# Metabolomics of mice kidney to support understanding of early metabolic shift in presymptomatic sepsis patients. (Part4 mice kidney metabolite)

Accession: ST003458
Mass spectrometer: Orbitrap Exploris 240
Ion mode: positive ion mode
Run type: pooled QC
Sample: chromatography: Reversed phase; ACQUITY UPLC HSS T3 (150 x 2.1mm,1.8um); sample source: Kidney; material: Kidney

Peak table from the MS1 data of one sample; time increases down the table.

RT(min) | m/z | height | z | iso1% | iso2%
6.47 | 937.479 | 3.9e5 | - | - | -
6.47 | 664.302 | 3.8e5 | 2 | 67 | -
6.47 | 618.346 | 3.4e5 | - | - | -
6.47 | 477.271 | 3.0e5 | - | - | -
6.47 | 806.398 | 2.4e5 | - | - | -
6.48 | 588.565 | 1.6e6 | - | - | -
6.48 | 595.664 | 1.5e6 | 3 | 73 | -
6.48 | 267.168 | 1.5e6 | - | - | -
6.48 | 573.818 | 1.3e6 | 2 | 78 | -
6.48 | 249.127 | 1.2e6 | - | - | -
6.48 | 86.096 | 1.1e6 | - | - | -
6.48 | 334.179 | 1.0e6 | - | - | -
6.48 | 430.263 | 9.5e5 | - | - | -
6.48 | 587.345 | 9.4e5 | - | - | -
6.48 | 676.682 | 9.0e5 | 3 | 105 | -
6.48 | 371.228 | 8.4e5 | - | - | -
6.48 | 346.138 | 7.8e5 | - | - | -
6.48 | 324.156 | 7.2e5 | - | - | -
6.48 | 117.070 | 5.8e5 | - | - | -
6.48 | 359.229 | 5.7e5 | - | - | -
6.48 | 384.722 | 3.7e5 | - | - | -
6.48 | 356.161 | 3.7e5 | - | - | -
6.48 | 841.421 | 3.0e5 | 3 | 172 | -
6.50 | 839.505 | 5.6e5 | - | - | -
6.50 | 470.297 | 4.8e5 | - | - | -
6.50 | 205.084 | 3.8e5 | - | - | -
6.50 | 503.278 | 3.6e5 | - | - | -
6.50 | 625.843 | 3.4e5 | - | - | -
6.51 | 492.818 | 2.0e6 | 2 | 54 | -
6.51 | 569.377 | 1.2e6 | - | - | -
6.51 | 683.854 | 1.1e6 | 2 | 68 | -
6.51 | 308.161 | 9.5e5 | - | - | -
6.51 | 285.124 | 7.8e5 | - | - | -
6.51 | 373.281 | 7.3e5 | - | - | -
6.51 | 822.775 | 6.1e5 | 3 | 134 | -
6.51 | 317.147 | 6.0e5 | - | - | -
6.51 | 776.104 | 5.9e5 | 3 | 120 | -
6.51 | 330.143 | 5.9e5 | - | - | -
6.51 | 781.485 | 5.8e5 | - | - | -
6.51 | 808.420 | 5.4e5 | - | - | -
6.51 | 104.053 | 4.6e5 | - | - | -
6.51 | 515.282 | 4.2e5 | - | - | -
6.51 | 694.882 | 3.9e5 | - | - | -
6.51 | 489.311 | 3.6e5 | - | - | -
6.51 | 598.014 | 3.3e5 | - | - | -
6.51 | 726.762 | 3.1e5 | 3 | 122 | -
6.52 | 616.331 | 2.1e6 | 1 | 36 | -
6.52 | 533.349 | 1.3e6 | 2 | 53 | -
6.52 | 401.287 | 1.0e6 | - | - | -
6.52 | 309.145 | 9.1e5 | - | - | -
6.52 | 603.001 | 8.7e5 | 3 | 112 | -
6.52 | 446.260 | 8.5e5 | - | - | -
6.52 | 282.142 | 7.7e5 | - | - | -
6.52 | 584.310 | 7.5e5 | 2 | 48 | -
6.52 | 72.081 | 6.1e5 | - | - | -
6.52 | 541.608 | 4.8e5 | - | - | -
6.52 | 782.150 | 4.5e5 | - | - | -
6.52 | 130.086 | 4.2e5 | - | - | -
6.52 | 790.662 | 4.1e5 | 2 | 55 | -
6.52 | 790.909 | 4.1e5 | - | - | -
6.52 | 414.248 | 3.8e5 | - | - | -
6.52 | 200.128 | 2.9e5 | - | - | -
6.53 | 409.724 | 1.7e6 | 2 | 47 | -
6.53 | 297.127 | 1.5e6 | - | - | -
6.53 | 636.357 | 1.2e6 | 3 | 113 | -
6.53 | 288.192 | 9.0e5 | - | - | -
6.53 | 316.212 | 8.9e5 | - | - | -
6.53 | 497.620 | 8.7e5 | 3 | 73 | -
6.53 | 166.086 | 8.6e5 | - | - | -
6.53 | 660.853 | 8.0e5 | - | - | -
6.53 | 660.602 | 7.9e5 | - | - | -
6.53 | 745.927 | 7.6e5 | 2 | 74 | -
6.53 | 526.961 | 7.4e5 | 3 | 89 | -
6.53 | 586.300 | 7.3e5 | 1 | 21 | -
6.53 | 335.716 | 7.1e5 | - | - | -
6.53 | 673.358 | 6.9e5 | 2 | 64 | -
6.53 | 587.683 | 6.6e5 | - | - | -
6.53 | 578.953 | 6.6e5 | 3 | 107 | -
6.53 | 484.276 | 6.4e5 | 3 | 57 | -
6.53 | 409.242 | 6.3e5 | - | - | -
6.53 | 185.128 | 4.8e5 | - | - | -
6.53 | 174.149 | 4.6e5 | - | - | -
6.53 | 660.352 | 4.6e5 | - | - | -
6.53 | 508.238 | 4.0e5 | - | - | -
6.53 | 477.519 | 3.8e5 | 2 | 60 | -
6.53 | 477.769 | 3.6e5 | - | - | -
6.53 | 612.842 | 3.3e5 | - | - | -
6.53 | 90.055 | 3.1e5 | - | - | -
6.53 | 382.245 | 2.8e5 | - | - | -
6.53 | 576.308 | 2.8e5 | - | - | -
6.54 | 386.719 | 2.1e6 | 2 | 39 | -
6.54 | 657.431 | 1.5e6 | - | - | -
6.54 | 491.250 | 1.1e6 | - | - | -
6.54 | 601.288 | 9.8e5 | - | - | -
6.54 | 366.202 | 9.3e5 | - | - | -
6.54 | 682.380 | 6.8e5 | - | - | -
6.54 | 534.296 | 6.6e5 | 2 | 52 | -
6.54 | 681.673 | 6.3e5 | 3 | 104 | -
6.54 | 486.256 | 6.2e5 | - | - | -
6.54 | 682.631 | 5.8e5 | - | - | -
6.54 | 665.017 | 5.2e5 | - | - | -
6.54 | 671.383 | 5.1e5 | - | - | -
6.54 | 388.184 | 4.8e5 | - | - | -
6.54 | 682.130 | 4.2e5 | - | - | -
6.54 | 679.414 | 4.0e5 | - | - | -
6.54 | 624.843 | 3.9e5 | - | - | -
6.54 | 665.685 | 3.6e5 | - | - | -
6.54 | 414.188 | 3.5e5 | - | - | -
6.54 | 360.213 | 3.4e5 | - | - | -
6.54 | 909.506 | 3.3e5 | 3 | 89 | -
6.54 | 656.408 | 2.9e5 | - | - | -
6.55 | 738.715 | 2.0e6 | 3 | 128 | -
6.55 | 580.293 | 1.2e6 | 3 | 97 | -
6.55 | 256.166 | 1.1e6 | - | - | -
6.55 | 554.539 | 1.1e6 | - | - | -
6.55 | 257.150 | 1.0e6 | - | - | -
6.55 | 554.288 | 1.0e6 | - | - | -
6.55 | 345.213 | 9.6e5 | - | - | -
6.55 | 296.158 | 8.4e5 | - | - | -
6.55 | 503.325 | 7.5e5 | - | - | -
6.55 | 690.132 | 6.3e5 | - | - | -
6.55 | 700.901 | 6.1e5 | 2 | 89 | -
6.55 | 658.699 | 4.2e5 | - | - | -
6.56 | 782.932 | 1.7e6 | 2 | 86 | -
6.56 | 651.917 | 1.3e6 | 2 | 66 | -
6.56 | 364.227 | 1.2e6 | 2 | 34 | -
6.56 | 434.947 | 1.1e6 | 3 | 76 | -
6.56 | 478.774 | 9.9e5 | 1 | 19 | -
6.56 | 347.172 | 9.0e5 | - | - | -
6.56 | 690.382 | 6.8e5 | - | - | -
6.56 | 488.308 | 6.7e5 | - | - | -
6.56 | 320.161 | 6.3e5 | - | - | -
6.56 | 494.281 | 5.4e5 | - | - | -
6.56 | 764.459 | 3.9e5 | 3 | 107 | -
6.56 | 575.323 | 3.2e5 | - | - | -
6.56 | 573.847 | 3.0e5 | - | - | -
6.56 | 417.170 | 3.0e5 | - | - | -
6.56 | 573.596 | 2.6e5 | - | - | -
6.57 | 578.359 | 1.7e6 | 2 | 65 | -
6.57 | 132.102 | 1.7e6 | - | - | -
6.57 | 332.218 | 1.5e6 | - | - | -
6.57 | 253.152 | 1.2e6 | - | - | -
6.57 | 775.406 | 1.2e6 | 3 | 115 | -
6.57 | 716.643 | 9.5e5 | - | - | -
6.57 | 620.339 | 8.2e5 | 2 | 46 | -
6.57 | 716.393 | 4.7e5 | - | - | -
6.57 | 667.341 | 4.2e5 | - | - | -
6.57 | 326.148 | 3.7e5 | - | - | -
6.57 | 201.123 | 3.6e5 | - | - | -
6.57 | 598.356 | 3.6e5 | - | - | -
6.57 | 120.081 | 3.5e5 | - | - | -
6.58 | 260.161 | 2.0e6 | - | - | -
6.58 | 697.705 | 1.2e6 | 3 | 113 | -
6.58 | 282.143 | 1.1e6 | - | - | -
6.58 | 509.201 | 1.0e6 | - | - | -
6.58 | 295.165 | 1.0e6 | - | - | -
6.58 | 487.219 | 9.9e5 | - | - | -
6.58 | 651.707 | 9.7e5 | 3 | 120 | -
6.58 | 475.349 | 9.2e5 | - | - | -
6.58 | 738.400 | 8.0e5 | - | - | -
6.58 | 874.832 | 7.7e5 | - | - | -
6.58 | 874.630 | 7.1e5 | - | - | -
6.58 | 875.032 | 6.8e5 | - | - | -
6.58 | 738.150 | 6.6e5 | 2 | 127 | -
6.58 | 694.720 | 6.4e5 | 3 | 121 | -
6.58 | 729.027 | 4.7e5 | - | - | -
6.58 | 729.194 | 4.4e5 | - | - | -
6.58 | 875.232 | 4.2e5 | - | - | -
6.58 | 582.058 | 4.1e5 | - | - | -
6.58 | 743.721 | 4.0e5 | - | - | -
6.58 | 327.137 | 3.9e5 | - | - | -
6.58 | 514.372 | 3.7e5 | - | - | -
6.58 | 806.946 | 3.6e5 | - | - | -
6.58 | 581.807 | 3.6e5 | 2 | 99 | -
6.58 | 874.430 | 2.7e5 | - | - | -
6.60 | 489.275 | 1.9e6 | 2 | 57 | -
6.60 | 703.900 | 1.8e6 | 2 | 89 | -
6.60 | 511.347 | 1.5e6 | - | - | -
6.60 | 368.216 | 1.3e6 | - | - | -
6.60 | 644.909 | 1.2e6 | 2 | 66 | -
6.60 | 558.832 | 1.1e6 | - | - | -
6.60 | 741.463 | 9.4e5 | - | - | -
6.60 | 687.385 | 8.8e5 | 3 | 111 | -
6.60 | 469.602 | 8.6e5 | 3 | 106 | -
6.60 | 377.186 | 7.9e5 | - | - | -
6.60 | 500.765 | 7.1e5 | - | - | -
6.60 | 846.469 | 6.2e5 | - | - | -
6.60 | 458.309 | 6.0e5 | - | - | -
6.60 | 636.368 | 5.6e5 | 3 | 121 | -
6.60 | 399.260 | 3.9e5 | - | - | -
6.60 | 553.839 | 3.9e5 | - | - | -
6.60 | 522.339 | 3.3e5 | - | - | -
6.60 | 187.108 | 2.7e5 | - | - | -
6.61 | 433.748 | 2.1e6 | 2 | 41 | -
6.61 | 511.794 | 1.9e6 | 2 | 62 | -
6.61 | 637.078 | 1.8e6 | 2 | 43 | -
6.61 | 302.208 | 1.4e6 | - | - | -
6.61 | 256.166 | 1.3e6 | - | - | -
6.61 | 331.989 | 1.3e6 | 3 | 74 | -
6.61 | 549.783 | 1.2e6 | - | - | -
6.61 | 296.158 | 1.2e6 | - | - | -
6.61 | 446.240 | 9.4e5 | 1 | 37 | -
6.61 | 430.276 | 9.4e5 | 3 | 70 | -
6.61 | 680.412 | 9.2e5 | - | - | -
6.61 | 358.174 | 9.1e5 | - | - | -
6.61 | 415.219 | 8.0e5 | - | - | -
6.61 | 453.944 | 7.3e5 | - | - | -
6.61 | 324.190 | 7.1e5 | - | - | -
6.61 | 712.869 | 5.9e5 | 2 | 89 | -
6.61 | 699.418 | 5.8e5 | 2 | 71 | -
6.61 | 490.287 | 5.6e5 | - | - | -
6.61 | 497.480 | 5.4e5 | 2 | 72 | -
6.61 | 171.113 | 5.1e5 | - | - | -
6.61 | 574.820 | 4.7e5 | - | - | -
6.61 | 771.433 | 4.6e5 | - | - | -
6.61 | 247.144 | 4.3e5 | - | - | -
6.61 | 670.413 | 4.2e5 | - | - | -
6.61 | 368.161 | 4.0e5 | - | - | -
6.61 | 213.160 | 3.9e5 | - | - | -
6.61 | 619.814 | 3.4e5 | - | - | -
6.62 | 580.070 | 1.0e6 | - | - | -
6.62 | 772.757 | 9.2e5 | 3 | 76 | -
6.62 | 561.299 | 7.5e5 | - | - | -
6.62 | 413.756 | 7.3e5 | - | - | -
6.62 | 806.895 | 7.1e5 | 2 | 74 | -
6.62 | 521.748 | 6.9e5 | 2 | 43 | -
6.62 | 627.371 | 6.5e5 | - | - | -
6.62 | 510.783 | 6.0e5 | 2 | 56 | -
6.62 | 753.396 | 5.8e5 | - | - | -
6.62 | 579.818 | 5.6e5 | - | - | -
6.62 | 727.331 | 4.6e5 | - | - | -
6.62 | 405.216 | 4.2e5 | - | - | -
6.62 | 495.767 | 3.9e5 | - | - | -
6.62 | 747.728 | 3.6e5 | 3 | 144 | -
6.62 | 389.240 | 3.5e5 | - | - | -
6.62 | 411.221 | 2.6e5 | - | - | -
6.63 | 853.437 | 1.5e6 | 3 | 121 | -
6.63 | 794.921 | 1.5e6 | 2 | 92 | -
6.63 | 373.245 | 1.5e6 | 1 | 17 | -
6.63 | 640.581 | 1.1e6 | - | - | -
6.63 | 693.427 | 1.1e6 | - | - | -
6.63 | 640.331 | 9.9e5 | - | - | -
6.63 | 255.132 | 9.7e5 | - | - | -
6.63 | 623.592 | 7.7e5 | 2 | 104 | -
6.63 | 553.994 | 6.3e5 | - | - | -
6.63 | 395.227 | 5.8e5 | - | - | -
6.63 | 503.298 | 4.7e5 | - | - | -
6.63 | 561.049 | 4.5e5 | - | - | -
6.63 | 746.134 | 4.0e5 | 3 | 142 | -
6.63 | 568.346 | 3.8e5 | - | - | -
6.63 | 187.097 | 3.8e5 | - | - | -
6.63 | 845.441 | 3.1e5 | - | - | -
6.63 | 704.070 | 2.8e5 | - | - | -
6.63 | 499.275 | 2.7e5 | - | - | -
6.63 | 171.101 | 2.6e5 | - | - | -
6.64 | 216.063 | 1.5e6 | - | - | -
6.64 | 346.180 | 1.5e6 | - | - | -
6.64 | 623.842 | 1.3e6 | 2 | 38 | -
6.64 | 399.128 | 1.2e6 | - | - | -
6.64 | 359.229 | 6.2e5 | - | - | -
6.64 | 196.088 | 5.3e5 | - | - | -
6.64 | 634.610 | 4.8e5 | 3 | 92 | -
6.64 | 553.274 | 4.6e5 | - | - | -
6.64 | 777.917 | 4.6e5 | 2 | 65 | -
6.64 | 283.126 | 4.4e5 | - | - | -
6.64 | 831.218 | 3.6e5 | - | - | -
6.64 | 831.618 | 3.2e5 | - | - | -
6.64 | 778.168 | 3.2e5 | - | - | -
6.64 | 553.944 | 2.9e5 | - | - | -
6.64 | 707.428 | 2.8e5 | - | - | -
6.65 | 668.875 | 1.8e6 | 2 | 67 | -
6.65 | 675.387 | 1.7e6 | 3 | 104 | -
6.65 | 662.347 | 1.1e6 | 3 | 109 | -
6.65 | 754.918 | 1.0e6 | 2 | 104 | -
6.65 | 642.373 | 8.9e5 | 2 | 60 | -
6.65 | 596.328 | 8.0e5 | - | - | -
6.65 | 608.296 | 6.4e5 | 2 | 64 | -
6.65 | 281.099 | 5.0e5 | - | - | -
6.65 | 698.848 | 5.0e5 | 2 | 99 | -
6.65 | 608.344 | 3.3e5 | - | - | -
6.65 | 705.365 | 3.3e5 | - | - | -
6.65 | 381.211 | 2.8e5 | - | - | -
6.65 | 918.468 | 2.6e5 | - | - | -
6.66 | 338.205 | 1.9e6 | 1 | 17 | -
6.66 | 203.139 | 1.4e6 | - | - | -
6.66 | 663.329 | 1.3e6 | 2 | 73 | -
6.66 | 227.175 | 1.1e6 | - | - | -
6.66 | 318.202 | 1.1e6 | - | - | -
6.66 | 516.339 | 1.1e6 | - | - | -
6.66 | 906.974 | 1.1e6 | 2 | 82 | -
6.66 | 382.245 | 1.1e6 | 1 | 22 | -
6.66 | 853.479 | 9.2e5 | 2 | 117 | -
6.66 | 330.239 | 8.2e5 | - | - | -
6.66 | 708.741 | 7.7e5 | 3 | 85 | -
6.66 | 612.312 | 7.0e5 | 3 | 130 | -
6.66 | 665.023 | 6.8e5 | 3 | 105 | -
6.66 | 529.981 | 6.5e5 | 3 | 104 | -
6.66 | 486.292 | 6.3e5 | - | - | -
6.66 | 225.121 | 5.8e5 | - | - | -
6.66 | 794.969 | 5.8e5 | - | - | -
6.66 | 67.258 | 4.8e5 | - | - | -
6.66 | 799.678 | 4.8e5 | - | - | -
6.66 | 67.221 | 4.7e5 | - | - | -
6.66 | 816.962 | 4.6e5 | - | - | -
6.66 | 413.276 | 4.4e5 | - | - | -
6.66 | 437.239 | 3.3e5 | - | - | -
6.67 | 825.955 | 1.3e6 | 2 | 86 | -
6.67 | 290.150 | 1.0e6 | - | - | -
6.67 | 261.144 | 8.9e5 | - | - | -
6.67 | 524.782 | 8.0e5 | - | - | -
6.67 | 458.297 | 6.2e5 | - | - | -
6.67 | 346.197 | 5.0e5 | - | - | -
6.67 | 720.150 | 3.5e5 | - | - | -
6.67 | 719.900 | 3.3e5 | - | - | -
6.67 | 771.906 | 2.9e5 | - | - | -
6.67 | 689.358 | 2.8e5 | - | - | -
6.68 | 172.097 | 2.0e6 | - | - | -
6.68 | 534.309 | 1.5e6 | 2 | 45 | -
6.68 | 813.929 | 9.8e5 | 2 | 71 | -
6.68 | 601.356 | 8.1e5 | 2 | 63 | -
6.68 | 463.751 | 7.6e5 | - | - | -
6.68 | 734.432 | 7.5e5 | 1 | 30 | -
6.68 | 590.969 | 7.2e5 | 3 | 78 | -
6.68 | 560.402 | 6.4e5 | - | - | -
6.68 | 813.680 | 5.9e5 | 2 | 143 | -
6.68 | 474.952 | 4.3e5 | - | - | -
6.68 | 567.029 | 4.0e5 | - | - | -
6.68 | 199.180 | 4.0e5 | - | - | -
6.68 | 633.368 | 4.0e5 | - | - | -
6.69 | 146.117 | 2.2e6 | - | - | -
6.69 | 267.134 | 2.2e6 | - | - | -
6.69 | 239.137 | 1.7e6 | - | - | -
6.69 | 375.130 | 1.5e6 | - | - | -
6.69 | 224.084 | 1.4e6 | - | - | -
6.69 | 594.312 | 1.3e6 | 2 | 48 | -
6.69 | 804.664 | 1.3e6 | - | - | -
6.69 | 783.737 | 1.0e6 | 3 | 138 | -
6.69 | 609.656 | 9.9e5 | 3 | 95 | -
6.69 | 588.306 | 8.9e5 | - | - | -
6.69 | 588.055 | 8.0e5 | 2 | 85 | -
6.69 | 596.039 | 7.8e5 | 2 | 77 | -
6.69 | 805.961 | 6.4e5 | - | - | -
6.69 | 804.163 | 6.3e5 | 1 | 43 | -
6.69 | 397.112 | 6.2e5 | - | - | -
6.69 | 360.213 | 5.8e5 | - | - | -
6.69 | 794.382 | 5.5e5 | 3 | 130 | -
6.69 | 366.202 | 5.2e5 | - | - | -
6.69 | 599.653 | 4.9e5 | 3 | 67 | -
6.69 | 185.128 | 4.8e5 | - | - | -
6.69 | 289.116 | 4.7e5 | - | - | -
6.69 | 671.384 | 4.3e5 | 3 | 85 | -
6.69 | 157.133 | 4.1e5 | - | - | -
6.69 | 537.306 | 3.8e5 | - | - | -
6.69 | 717.362 | 3.8e5 | - | - | -
6.69 | 716.360 | 3.5e5 | 3 | 94 | -
6.69 | 460.277 | 3.0e5 | - | - | -
6.71 | 243.170 | 2.1e6 | - | - | -
6.71 | 674.051 | 1.7e6 | 3 | 124 | -
6.71 | 781.082 | 1.3e6 | 3 | 121 | -
6.71 | 596.290 | 1.0e6 | 2 | 38 | -
6.71 | 393.757 | 9.5e5 | 2 | 41 | -
6.71 | 804.413 | 9.3e5 | 2 | 81 | -
6.71 | 354.200 | 9.2e5 | - | - | -
6.71 | 336.138 | 9.1e5 | - | - | -
6.71 | 506.041 | 7.6e5 | - | - | -
6.71 | 505.790 | 5.9e5 | - | - | -
6.71 | 391.201 | 5.8e5 | - | - | -
6.71 | 655.344 | 4.2e5 | - | - | -
6.71 | 447.282 | 4.1e5 | - | - | -
6.71 | 550.287 | 3.4e5 | - | - | -
6.71 | 397.185 | 3.2e5 | - | - | -
6.71 | 671.159 | 3.1e5 | - | - | -
6.71 | 788.913 | 2.9e5 | - | - | -
6.71 | 549.308 | 2.8e5 | - | - | -
6.72 | 586.063 | 1.5e6 | 2 | 97 | -
6.72 | 696.170 | 1.4e6 | 2 | 47 | -
6.72 | 696.420 | 1.3e6 | - | - | -
6.72 | 297.142 | 1.0e6 | - | - | -
6.72 | 559.344 | 1.0e6 | 2 | 66 | -
6.72 | 695.919 | 8.4e5 | - | - | -
6.72 | 541.295 | 7.4e5 | 2 | 48 | -
6.72 | 412.210 | 6.8e5 | - | - | -
6.72 | 586.816 | 6.2e5 | - | - | -
6.72 | 430.265 | 6.0e5 | - | - | -
6.72 | 927.556 | 4.3e5 | 3 | 112 | -
6.72 | 670.912 | 4.1e5 | - | - | -
6.72 | 515.319 | 4.1e5 | - | - | -
6.72 | 556.772 | 2.9e5 | - | - | -
6.72 | 73.065 | 2.8e5 | - | - | -
6.72 | 702.714 | 2.7e5 | 3 | 151 | -
6.72 | 627.346 | 2.7e5 | - | - | -
6.73 | 269.147 | 1.1e6 | - | - | -
6.73 | 591.810 | 7.2e5 | 2 | 61 | -
6.73 | 723.805 | 6.7e5 | - | - | -
6.73 | 723.604 | 6.0e5 | - | - | -
6.73 | 186.149 | 5.1e5 | - | - | -
6.73 | 724.005 | 4.7e5 | - | - | -
6.73 | 417.234 | 4.5e5 | - | - | -
6.73 | 723.406 | 4.5e5 | - | - | -
6.73 | 237.123 | 4.1e5 | - | - | -
